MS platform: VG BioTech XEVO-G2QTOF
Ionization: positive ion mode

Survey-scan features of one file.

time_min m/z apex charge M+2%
6.82 171.992 1.3e2 - -
6.82 111.525 1.2e2 - -
6.82 519.215 3.9e2 - -
6.82 566.204 2.2e2 - -
6.82 293.213 2.0e2 - -
6.83 128.951 2.0e2 - -
6.83 510.202 1.9e2 - -
6.83 130.965 1.9e2 - -
6.83 186.954 1.4e2 - -
6.83 149.132 1.2e2 - -
6.83 510.187 2.4e2 - -
6.84 421.246 2.2e2 - -
6.84 607.161 1.7e2 - -
6.84 171.150 1.6e2 - -
6.84 403.227 1.5e2 - -
6.85 393.241 3.7e2 - -
6.85 295.223 3.0e2 - -
6.85 153.127 2.5e2 - -
6.85 586.225 2.3e2 - -
6.85 211.169 1.3e2 - -
6.85 369.208 1.3e2 - -
6.85 155.107 2.6e2 - -
6.85 109.101 2.4e2 - -
6.85 614.255 1.9e2 - -
6.88 171.145 1.7e2 - -
6.88 520.222 1.4e2 - -
6.88 295.234 1.1e2 - -
6.88 113.015 1.7e2 - -
6.88 607.147 1.4e2 - -
6.88 130.051 1.4e2 - -
6.88 130.967 2.5e2 - -
6.88 113.019 1.9e2 - -
6.89 186.984 1.9e2 - -
6.89 147.931 1.8e2 - -
6.89 631.288 1.4e2 - -
6.89 195.996 1.3e2 - -
6.89 128.947 1.4e2 - -
6.89 630.244 1.3e2 - -
6.89 91.503 1.3e2 - -
6.90 671.340 3.9e2 - -
